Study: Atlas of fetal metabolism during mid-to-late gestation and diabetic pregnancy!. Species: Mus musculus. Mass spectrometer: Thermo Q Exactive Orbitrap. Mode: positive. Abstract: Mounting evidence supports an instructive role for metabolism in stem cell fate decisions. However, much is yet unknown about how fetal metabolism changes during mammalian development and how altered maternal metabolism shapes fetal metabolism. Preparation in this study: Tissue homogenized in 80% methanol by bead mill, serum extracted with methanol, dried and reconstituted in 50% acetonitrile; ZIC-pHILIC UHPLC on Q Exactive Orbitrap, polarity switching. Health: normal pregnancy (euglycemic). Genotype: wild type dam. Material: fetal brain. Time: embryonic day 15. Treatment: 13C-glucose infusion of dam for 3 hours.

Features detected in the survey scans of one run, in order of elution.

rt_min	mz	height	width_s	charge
22.13	199.980	1.1e4	275	-
22.13	139.029	1.1e4	237	-
22.13	129.066	5.1e3	272	-
22.13	164.024	5.0e3	166	-
22.13	359.947	4.1e3	128	-
22.13	153.958	3.9e3	45	-
22.13	331.943	3.7e3	45	-
22.19	224.075	4.6e3	152	-
22.19	167.147	4.0e3	38	-
22.19	104.099	4.0e3	38	-
22.19	213.180	4.0e3	55	-
22.19	100.040	3.8e3	128	-
22.24	143.070	4.5e3	180	-
22.24	235.977	3.9e3	31	-
22.30	95.040	1.4e4	212	-
22.30	219.971	8.9e3	258	-
22.30	118.006	6.6e3	262	-
22.30	271.090	4.4e3	149	-
22.36	313.000	9.4e3	254	-
22.42	168.044	1.3e4	321	-
22.42	195.977	8.2e3	145	-
22.42	139.982	4.1e3	145	-
22.48	116.002	8.0e3	269	-
22.48	297.947	4.9e3	205	-
22.53	282.972	8.4e3	201	-
22.53	183.098	6.6e3	283	-
22.59	166.046	9.6e4	318	1
22.59	182.023	6.4e4	318	-
22.59	140.997	2.0e4	258	-
22.59	195.974	8.5e3	265	-
22.59	143.030	7.9e3	230	-
22.59	179.027	7.2e3	269	-
22.59	225.020	7.0e3	230	-
22.59	125.019	5.8e3	279	-
22.59	221.023	5.2e3	244	-
22.59	143.011	3.9e3	66	-
22.59	117.091	3.1e3	17	-
22.65	139.018	1.5e5	310	-
22.65	141.051	6.3e4	300	-
22.65	122.006	5.0e4	286	-
22.65	137.984	4.9e4	286	-
22.65	135.067	3.7e4	232	-
22.65	197.009	2.4e4	240	-
22.65	239.964	1.9e4	265	-
22.65	136.950	1.8e4	282	-
22.65	96.958	1.7e4	282	-
22.65	124.041	1.4e4	300	-
22.65	198.097	1.3e4	152	-
22.65	240.998	1.1e4	191	-
22.65	223.986	1.1e4	269	-
22.65	304.936	1.0e4	262	-
22.65	159.007	7.7e3	215	-
22.65	284.987	7.3e3	226	-
22.65	100.025	7.1e3	290	-
22.65	182.029	7.0e3	240	-
22.65	124.004	6.7e3	276	-
22.65	113.060	5.9e3	321	-
22.65	178.993	5.6e3	138	-
22.65	200.932	4.8e3	103	-
22.65	186.036	4.3e3	100	-
22.70	162.929	4.1e4	282	-
22.70	212.103	3.8e4	120	-
22.70	180.044	3.0e4	331	-
22.70	275.090	2.8e4	246	-
22.70	291.068	2.3e4	218	-
22.70	274.056	2.2e4	268	-
22.70	163.033	1.7e4	289	-
22.70	290.034	1.6e4	260	-
22.70	157.028	1.2e4	290	-
22.70	356.005	7.1e3	265	-
22.76	257.153	9.3e4	194	-
22.76	212.125	2.5e4	24	-
22.76	212.053	1.8e4	85	-
22.76	212.111	9.1e3	148	-
22.76	256.174	7.4e3	342	-
22.76	212.120	7.2e3	44	-
22.76	268.103	5.7e3	156	-
22.82	212.012	8.6e4	37	-
22.82	284.196	4.8e4	155	-
22.82	212.105	4.6e4	327	-
22.82	339.263	3.9e4	20	-
22.82	212.131	3.7e4	37	-
22.82	418.892	2.5e4	23	-
22.82	212.081	2.1e4	231	-
22.82	428.275	1.7e4	23	-
22.82	460.268	1.6e4	13	-
22.82	212.065	1.6e4	27	-
22.82	380.336	1.2e4	13	-
22.82	482.404	1.0e4	20	-
22.82	452.394	8.7e3	16	-
22.82	202.068	8.5e3	61	-
22.87	149.023	1.6e5	23	1
22.87	432.237	1.6e5	23	1
22.87	290.268	1.6e5	23	1
22.87	415.211	1.0e5	20	1
22.87	295.237	8.9e4	20	1
22.87	212.128	8.7e4	37	-
22.87	212.175	8.1e4	30	-
22.87	212.087	6.8e4	23	-
22.87	212.062	6.0e4	47	-
22.87	258.242	4.8e4	20	-
22.87	329.004	4.3e4	27	-
22.87	222.149	4.2e4	20	-
22.87	346.981	4.0e4	267	-
22.87	209.069	3.9e4	41	-
22.87	351.936	3.8e4	281	-
22.87	304.248	3.7e4	23	-
22.87	332.279	3.7e4	20	-
22.87	315.252	3.5e4	20	-
22.87	288.253	3.4e4	23	-
22.87	318.300	3.1e4	20	-
22.87	223.096	3.0e4	23	-
22.87	267.206	3.0e4	20	-
22.87	378.900	2.4e4	23	-
22.87	293.222	2.4e4	23	-
22.87	374.903	2.3e4	27	-
22.87	375.937	2.3e4	30	-
22.87	246.196	2.3e4	20	-
22.87	166.086	2.2e4	30	-
22.87	306.300	2.1e4	16	-
22.87	230.211	2.0e4	20	-
22.87	438.378	1.9e4	23	-
22.87	313.190	1.8e4	16	-
22.87	350.326	1.8e4	16	-
22.87	262.237	1.8e4	27	-
22.87	249.185	1.7e4	16	-
22.87	373.944	1.6e4	30	-
22.87	394.352	1.6e4	23	-
22.87	173.128	1.5e4	263	-
22.87	255.231	1.5e4	23	-
22.87	257.222	1.5e4	23	-
22.87	212.033	1.4e4	33	-
22.87	194.154	1.4e4	23	-
22.87	212.117	1.4e4	44	-
22.87	331.001	1.4e4	27	-
22.87	212.078	1.4e4	75	-
22.87	408.367	1.4e4	16	-
22.87	212.136	1.4e4	54	-
22.87	286.274	1.3e4	13	-
22.87	126.053	1.2e4	17	-
22.87	146.117	1.1e4	37	-
22.87	285.217	1.1e4	13	-
22.87	221.017	1.1e4	33	-
22.87	268.190	1.1e4	16	-
22.87	294.206	1.1e4	16	-
22.87	163.075	1.0e4	37	-
22.87	287.221	9.8e3	16	-
22.87	242.175	9.7e3	23	-
22.87	247.227	9.4e3	16	-
22.87	388.211	8.6e3	20	-
22.87	292.284	8.5e3	13	-
22.87	256.983	7.9e3	289	-
22.87	296.051	7.3e3	17	-
22.93	278.211	1.6e5	20	1
22.93	250.050	7.7e4	33	-
22.93	330.169	5.2e4	23	-
22.93	205.086	5.2e4	23	-
22.93	224.201	5.0e4	20	-
22.93	327.007	4.6e4	23	-
22.93	447.913	3.9e4	16	-
22.93	272.258	3.9e4	23	-
22.93	401.247	3.6e4	27	-
22.93	256.058	3.4e4	33	-
22.93	449.911	3.3e4	16	-
22.93	430.887	3.2e4	16	-
22.93	244.227	3.2e4	20	-
22.93	235.080	2.9e4	33	-
22.93	200.164	2.7e4	26	-
22.93	300.289	2.7e4	23	-
22.93	330.217	2.6e4	23	-
22.93	432.884	2.4e4	16	-
22.93	353.265	2.4e4	16	-
22.93	258.206	2.3e4	23	-
22.93	423.248	2.3e4	23	-
22.93	216.196	2.2e4	20	-
22.93	370.233	2.1e4	23	-
22.93	445.917	2.1e4	13	-
22.93	376.341	2.0e4	16	-
22.93	211.169	2.0e4	23	-
22.93	162.112	2.0e4	27	-
22.93	212.108	1.9e4	64	-
22.93	177.127	1.9e4	20	-
22.93	381.296	1.8e4	16	-
22.93	428.890	1.8e4	13	-
22.93	297.159	1.8e4	27	-
22.93	370.981	1.7e4	37	-
22.93	348.310	1.7e4	16	-
22.93	452.880	1.6e4	23	-
22.93	316.284	1.6e4	20	-
22.93	227.200	1.6e4	23	-
22.93	328.201	1.5e4	16	-
22.93	545.998	1.4e4	23	-
22.93	310.200	1.4e4	20	-
22.93	358.200	1.4e4	13	-
22.93	316.188	1.3e4	16	-
22.93	91.055	1.3e4	27	-
22.93	335.157	1.3e4	23	-
22.93	212.115	1.3e4	40	-
22.93	201.185	1.2e4	23	-
22.93	265.191	1.2e4	13	-
22.93	193.170	1.2e4	30	-
22.93	299.258	1.1e4	30	-
22.93	223.169	1.0e4	16	-
22.93	168.138	9.5e3	182	-
22.93	204.159	9.3e3	30	-
22.93	242.211	9.1e3	13	-
22.93	327.227	9.1e3	13	-
22.93	253.190	8.9e3	16	-
22.93	273.253	8.3e3	16	-
22.93	232.190	7.6e3	13	-
22.93	336.310	7.0e3	13	-
22.93	271.226	6.9e3	20	-
22.93	173.136	6.5e3	468	-
22.98	237.196	2.0e5	23	1
22.98	238.180	9.9e4	23	1
22.98	117.070	9.3e4	23	1
22.98	158.154	8.1e4	23	-
22.98	250.180	7.4e4	23	1
22.98	228.232	5.9e4	20	-
22.98	200.201	5.4e4	20	-
22.98	172.169	4.6e4	20	-
22.98	212.179	4.5e4	41	1
22.98	220.169	3.9e4	20	-
22.98	186.185	3.6e4	20	-
22.98	405.199	3.5e4	23	-
22.98	406.222	3.2e4	23	-
22.98	231.116	2.8e4	27	-
22.98	225.196	2.4e4	20	-
22.98	214.216	2.4e4	17	-
22.98	161.096	2.0e4	23	-
22.98	198.185	2.0e4	23	-
22.98	234.185	1.9e4	23	-
22.98	241.085	1.8e4	17	-
22.98	353.206	1.8e4	27	-
22.98	242.247	1.8e4	17	-
22.98	261.159	1.8e4	27	-
22.98	174.149	1.8e4	23	-
22.98	251.175	1.7e4	20	-
22.98	226.180	1.6e4	23	-
22.98	212.140	1.5e4	37	-
22.98	680.479	1.5e4	17	-
22.98	256.226	1.4e4	20	-
22.98	219.099	1.4e4	20	-
22.98	156.138	1.4e4	30	-
22.98	184.133	1.3e4	30	-
22.98	313.982	1.3e4	102	-
22.98	91.054	1.3e4	27	-
22.98	230.117	1.3e4	27	-
22.98	182.117	1.2e4	30	-
22.98	315.149	1.2e4	20	-
22.98	208.169	1.1e4	17	-
22.98	355.367	1.0e4	13	-
22.98	170.154	1.0e4	26	-
22.98	212.072	1.0e4	47	-
22.98	236.164	9.9e3	13	-
22.98	188.164	9.8e3	30	-
22.98	135.080	8.9e3	40	-
22.98	299.305	8.5e3	73	-
22.98	178.122	8.3e3	20	-
22.98	280.983	8.3e3	33	-
22.98	264.195	8.2e3	16	-
22.98	190.144	6.6e3	376	-
23.04	249.196	1.5e5	17	1
23.04	256.263	9.9e4	17	1
23.04	338.341	7.7e4	23	1
23.04	236.073	5.5e4	23	-
23.04	210.185	3.9e4	20	-
23.04	151.086	3.2e4	23	-
23.04	181.133	3.0e4	23	-
23.04	180.102	2.9e4	27	-
23.04	433.356	2.2e4	23	-
23.04	400.887	2.1e4	66	-
23.04	144.138	2.0e4	23	-
23.04	396.915	2.0e4	99	-
23.04	165.102	1.6e4	26	-
23.04	223.180	1.6e4	17	-
23.04	284.294	1.5e4	20	-
23.04	226.122	1.5e4	13	-
23.04	222.185	1.4e4	20	-
23.04	219.047	1.4e4	13	-
23.04	318.938	1.4e4	41	-
23.04	154.122	1.3e4	23	-
23.04	263.211	1.1e4	13	-
23.04	247.180	1.0e4	13	-
23.04	119.086	8.8e3	33	-
23.04	155.118	8.6e3	23	-
23.04	176.107	6.7e3	13	-
23.09	220.133	9.8e4	20	1
23.09	169.133	6.3e4	33	-
23.09	188.957	4.9e4	24	-
23.09	190.957	4.3e4	27	-
23.09	236.200	2.3e4	17	-
23.09	245.201	1.6e4	13	-
23.09	162.091	1.4e4	23	-
23.09	250.987	1.3e4	17	-
23.09	136.076	1.2e4	44	-
23.09	125.107	9.7e3	17	-
23.09	164.107	9.4e3	21	-
23.09	150.091	8.4e3	20	-
23.09	171.088	7.7e3	13	-
23.15	202.122	8.3e4	17	1
23.15	158.096	2.7e4	20	-
23.15	195.185	2.5e4	17	-
23.15	181.170	2.4e4	17	-
23.15	132.077	1.8e4	106	-
23.15	226.159	1.6e4	14	-
23.15	139.123	1.4e4	27	-
23.15	219.149	1.1e4	64	-
23.15	313.320	8.7e3	21	-
23.20	122.060	8.6e4	28	-
23.20	218.211	7.4e4	21	1
23.20	144.081	1.6e4	21	-
23.20	198.091	1.5e4	14	-
23.20	195.113	1.1e4	31	-
23.20	192.102	8.1e3	14	-
23.20	164.970	6.6e3	166	-
23.26	138.066	2.3e4	45	-
23.26	184.169	1.9e4	31	-
23.26	614.570	9.5e3	39	-
23.26	198.127	5.9e3	14	-
23.26	104.099	5.2e3	83	-
23.26	89.071	5.0e3	90	-
23.26	85.051	4.6e3	69	-
23.32	198.055	9.5e3	18	-
23.39	212.015	3.6e4	62	-
23.44	308.090	1.4e4	196	-
23.44	136.112	7.5e3	36	-
23.50	151.032	6.3e3	25	-
23.50	469.937	3.8e3	40	-
23.50	164.128	3.4e3	22	-
23.50	224.091	3.4e3	33	-
23.56	147.076	1.4e4	107	-
23.56	642.601	6.1e3	50	-
23.56	300.927	5.0e3	268	-
23.56	202.963	4.4e3	131	-
23.62	270.315	7.2e3	44	-
23.62	298.346	5.6e3	36	-
23.68	178.986	3.0e4	187	-
23.68	242.283	2.2e4	58	-
23.68	214.983	7.8e3	240	-
23.68	113.060	3.3e3	61	-
23.74	193.002	4.8e4	183	-
23.74	196.013	9.8e3	162	-
23.74	223.168	3.7e3	62	-
23.74	217.082	3.6e3	58	-
23.80	214.252	1.9e4	61	-
23.80	169.002	7.4e3	177	-
23.80	181.997	7.1e3	190	-
23.80	212.111	4.9e3	40	-
23.80	213.195	4.5e3	40	-
23.80	212.024	3.8e3	43	-
23.80	500.889	3.4e3	32	-
23.86	138.091	3.1e3	33	-
23.93	376.341	3.6e3	72	-
23.99	212.063	1.3e4	22	-
23.99	361.211	4.5e3	22	-
23.99	219.195	3.6e3	18	-
23.99	306.299	3.2e3	22	-
24.05	194.997	2.0e4	180	-
24.05	207.017	7.1e3	170	-
24.11	180.981	1.1e4	180	-
24.11	295.972	6.8e3	264	-
24.11	244.263	4.8e3	40	-
24.11	215.211	3.3e3	25	-
24.11	344.033	3.3e3	14	-
24.16	140.070	3.8e3	33	-
24.16	167.147	3.8e3	32	-
24.16	225.184	3.6e3	65	-
24.16	218.211	3.5e3	58	-
24.16	347.195	3.1e3	25	-
24.16	246.170	3.1e3	29	-
24.23	210.028	7.6e3	138	-
24.23	194.005	3.5e3	61	-
24.35	171.055	6.3e3	36	-
24.35	285.180	4.0e3	123	-
24.35	380.336	4.0e3	62	-
24.35	310.200	3.2e3	47	-
24.35	254.149	3.1e3	22	-
24.41	224.128	3.3e3	61	-
24.41	199.096	3.1e3	36	-
24.47	513.944	3.2e3	21	-
24.53	212.130	1.1e4	33	-
24.53	212.164	3.8e3	25	-
24.59	495.933	4.2e3	112	-
24.59	364.341	3.7e3	40	-
24.59	222.148	3.4e3	29	-
24.65	239.041	3.9e3	33	-
24.65	164.128	3.1e3	25	-
24.65	136.112	3.0e3	40	-
24.71	196.118	4.0e3	123	-
24.71	230.211	3.5e3	26	-
24.71	361.211	3.5e3	44	-
24.71	343.205	3.3e3	15	-
24.77	212.179	2.9e4	29	-
24.77	201.148	3.8e3	80	-
24.83	194.154	8.0e3	69	-
24.83	171.120	5.8e3	26	-
24.83	258.278	5.1e3	73	-
24.83	331.172	3.9e3	105	-
24.83	138.055	3.9e3	26	-
